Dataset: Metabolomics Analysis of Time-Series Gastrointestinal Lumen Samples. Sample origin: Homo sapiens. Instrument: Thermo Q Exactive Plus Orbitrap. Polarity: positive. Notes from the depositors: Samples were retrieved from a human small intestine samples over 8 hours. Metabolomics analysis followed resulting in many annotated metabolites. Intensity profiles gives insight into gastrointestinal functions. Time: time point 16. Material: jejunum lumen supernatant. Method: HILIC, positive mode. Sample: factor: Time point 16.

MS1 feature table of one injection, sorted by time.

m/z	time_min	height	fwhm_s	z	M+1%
389.3131	5.92	8.9e5	3	1	21
118.0865	5.92	6.6e5	12	-	-
478.2481	5.92	4.1e5	3	-	-
687.5030	5.92	3.9e5	3	1	43
366.2373	5.92	3.5e5	3	1	20
74.0966	5.93	2.1e6	3	-	-
388.2926	5.93	4.7e5	3	-	-
438.2398	5.93	4.4e5	3	-	-
167.0567	5.93	2.9e5	3	-	-
277.1191	5.94	5.6e5	3	1	17
391.1008	5.94	3.1e5	5	-	-
241.2041	5.95	1.0e6	3	2	32
60.0447	5.95	9.6e5	14	-	-
462.2861	5.95	6.4e5	3	1	30
102.1280	5.96	9.1e5	20	-	-
510.3282	5.96	2.7e5	2	1	10
480.3330	5.96	2.7e5	3	-	-
210.1131	5.97	6.0e5	4	1	12
112.0507	5.97	5.9e5	1	-	-
204.0659	5.97	4.6e5	3	-	-
370.1221	5.97	3.1e5	11	-	-
276.1350	5.97	2.9e5	3	-	-
698.4293	5.98	1.8e6	4	1	41
357.3008	5.98	1.0e6	2	1	23
508.3128	5.98	1.0e6	2	1	27
352.1666	5.98	7.0e5	3	1	21
703.3887	5.98	6.4e5	2	1	38
513.2683	5.98	4.8e5	2	-	-
491.2862	5.98	4.4e5	2	1	26
536.3443	5.98	4.2e5	3	1	34
473.2761	5.98	2.7e5	2	-	-
472.3143	5.99	1.6e6	2	1	28
214.0323	5.99	6.2e5	9	-	-
448.3067	6.00	1.9e6	2	1	23
511.3756	6.00	1.2e6	3	1	26
483.3440	6.00	9.9e5	3	1	23
488.2994	6.00	4.0e5	2	1	25
524.3707	6.00	3.3e5	3	-	-
431.2996	6.00	3.1e5	4	-	-
482.3124	6.00	2.8e5	3	-	-
572.2717	6.00	5.6e5	2	1	30
346.2234	6.00	4.2e5	3	1	16
510.3549	6.00	3.6e5	3	1	20
134.1179	6.00	3.0e5	3	-	-
74.0966	6.01	2.4e6	6	-	-
337.2745	6.01	2.0e6	2	1	22
514.2847	6.01	1.8e6	2	1	29
701.3734	6.01	1.8e6	3	1	36
531.3111	6.01	1.6e6	3	1	32
500.3456	6.01	1.2e6	2	1	27
245.2271	6.01	6.9e5	2	1	13
477.2607	6.01	6.4e5	2	1	33
499.3277	6.01	5.0e5	2	-	-
91.0544	6.01	3.5e5	3	-	-
661.3816	6.01	3.3e5	2	-	-
496.2741	6.01	3.0e5	2	1	15
724.4497	6.02	1.1e6	3	1	43
77.3778	6.02	5.2e5	2	-	-
440.2321	6.02	5.1e5	2	1	18
679.3915	6.02	4.8e5	2	1	40
717.3476	6.02	3.6e5	3	1	34
694.4025	6.04	2.2e6	2	1	38
60.0447	6.04	8.8e5	6	-	-
353.2695	6.05	1.2e6	2	1	27
699.3580	6.05	8.0e5	2	1	42
118.0865	6.05	7.4e5	4	-	-
633.3583	6.05	2.8e5	2	-	-
304.1876	6.07	1.4e6	2	1	15
147.0768	6.07	9.3e5	3	-	-
264.1463	6.07	9.0e5	3	1	11
316.1301	6.07	4.6e5	3	1	17
349.2456	6.07	4.1e5	2	-	-
362.2409	6.07	2.6e5	2	-	-
140.0710	6.08	1.7e6	4	1	8
196.0975	6.08	1.6e6	6	1	11
323.1722	6.08	1.1e6	3	1	13
510.2712	6.08	8.9e5	2	1	24
508.3129	6.08	8.5e5	2	1	33
545.2906	6.08	7.8e5	3	1	30
130.0502	6.08	6.3e5	3	-	-
287.1011	6.08	5.0e5	4	1	8
452.2780	6.08	3.9e5	2	1	23
84.0446	6.08	3.1e5	3	-	-
74.0966	6.08	2.3e6	5	-	-
208.0974	6.08	1.2e6	3	1	13
309.1565	6.08	8.8e5	4	1	19
529.2956	6.08	5.0e5	2	1	31
147.0444	6.08	3.6e5	2	-	-
438.2710	6.08	2.6e5	2	-	-
122.0967	6.09	2.6e6	11	-	-
355.2852	6.09	9.6e5	2	-	-
701.3735	6.09	9.6e5	2	1	32
168.1024	6.09	7.9e5	4	1	17
724.4501	6.09	4.6e5	2	1	36
588.3619	6.10	7.7e5	2	1	33
508.2553	6.10	4.1e5	2	-	-
578.4071	6.10	3.9e5	2	1	41
417.3335	6.10	2.6e5	2	-	-
492.1878	6.11	1.5e6	3	1	29
415.2921	6.11	6.4e5	2	-	-
520.2192	6.11	6.1e5	3	1	32
182.0678	6.11	4.1e5	3	-	-
672.4183	6.11	3.9e5	2	1	26
88.1123	6.12	7.5e5	13	-	-
235.1196	6.12	5.1e5	2	-	-
214.1550	6.12	3.8e5	2	-	-
694.4023	6.12	3.5e5	2	-	-
344.1900	6.12	3.5e5	2	1	26
497.1432	6.12	2.8e5	3	-	-
484.2918	6.12	9.9e5	3	1	26
282.1457	6.12	8.1e5	3	1	17
228.0984	6.12	6.8e5	3	-	-
214.1486	6.12	5.8e5	13	-	-
344.2077	6.12	4.4e5	3	1	20
455.1898	6.12	2.9e5	2	-	-
118.0654	6.13	2.6e6	3	-	-
369.1190	6.13	1.4e6	25	-	-
414.1768	6.13	8.8e5	18	1	21
336.1450	6.13	3.6e5	3	-	-
431.3852	6.13	3.1e5	34	1	28
214.0298	6.14	3.2e5	6	-	-
218.1869	6.14	2.7e5	3	-	-
161.0925	6.15	1.3e6	3	-	-
530.3161	6.15	1.2e6	3	1	32
257.1867	6.15	8.8e5	3	1	14
512.3054	6.15	6.7e5	2	1	29
144.0660	6.15	4.8e5	3	-	-
494.2947	6.15	4.3e5	3	1	27
575.3744	6.15	2.9e5	2	-	-
516.3003	6.16	1.4e6	2	1	29
340.1630	6.16	3.6e5	3	-	-
406.2347	6.16	3.3e5	6	1	25
291.1461	6.16	2.6e5	2	-	-
273.1453	6.16	9.4e5	3	1	10
498.2898	6.16	7.4e5	2	1	38
480.2791	6.16	4.2e5	2	1	31
535.1097	6.16	4.1e5	3	1	29
301.1554	6.16	4.0e5	3	1	10
168.0659	6.16	2.6e5	4	-	-
334.2134	6.17	1.9e6	3	1	18
214.1021	6.17	8.4e5	3	-	-
423.2037	6.17	6.5e5	3	1	29
376.2355	6.17	4.1e5	3	1	24
509.2398	6.17	3.8e5	3	1	27
126.0665	6.17	3.1e5	3	-	-
159.1497	6.17	2.9e5	3	-	-
251.1286	6.17	2.6e5	3	-	-
159.0921	6.17	2.6e5	3	-	-
118.0865	6.18	8.9e5	4	1	5
139.1233	6.18	5.1e5	26	-	-
222.1132	6.18	4.1e5	8	-	-
86.0965	6.18	3.7e5	2	-	-
614.4280	6.18	3.1e5	3	1	38
783.4932	6.19	2.7e5	4	1	43
106.0865	6.20	1.2e6	4	-	-
309.1817	6.20	6.0e5	4	1	15
357.1820	6.20	3.9e5	3	1	25
214.0336	6.21	6.0e5	10	-	-
414.3014	6.21	2.4e6	3	1	30
512.2868	6.21	1.8e6	3	1	33
235.1295	6.21	1.2e6	2	1	9
489.3659	6.21	9.9e5	3	1	27
86.0966	6.21	7.8e5	3	-	-
611.3455	6.21	7.7e5	3	1	40
482.3123	6.21	6.1e5	3	-	-
289.2244	6.21	4.5e5	4	-	-
61.2953	6.21	3.9e5	3	-	-
464.3020	6.21	3.5e5	3	1	44
154.0867	6.21	3.2e5	5	-	-
267.1686	6.21	3.1e5	4	-	-
587.3742	6.21	3.0e5	2	1	44
694.5019	6.21	2.7e5	3	1	51
246.1838	6.21	2.6e5	3	-	-
303.2399	6.22	8.7e5	4	1	14
111.0919	6.22	7.4e5	22	1	5
512.2682	6.22	5.9e5	2	1	27
550.1934	6.22	5.6e5	2	1	30
509.3348	6.22	4.3e5	2	-	-
446.2911	6.22	3.0e5	3	1	23
88.1123	6.23	6.5e5	3	-	-
120.0810	6.23	5.4e5	3	-	-
259.1482	6.23	4.3e5	35	-	-
435.2611	6.23	4.0e5	2	-	-
113.1076	6.23	3.9e5	23	-	-
160.0972	6.23	2.7e5	2	-	-
323.2086	6.23	2.6e5	2	-	-
224.1286	6.24	1.4e6	3	1	18
780.4310	6.24	1.1e6	2	1	47
214.1022	6.24	8.8e5	4	-	-
654.3512	6.24	6.7e5	2	-	-
257.1865	6.24	4.6e5	2	-	-
513.3813	6.24	3.9e5	2	-	-
344.2075	6.24	3.1e5	2	-	-
486.2344	6.24	2.6e5	2	-	-
115.1233	6.24	2.6e5	34	-	-
77.0387	6.25	1.6e6	22	-	-
488.2995	6.25	1.2e6	2	1	28
91.0543	6.25	2.3e6	1	-	-
103.0544	6.25	5.5e5	3	-	-
199.1486	6.26	9.3e5	3	-	-
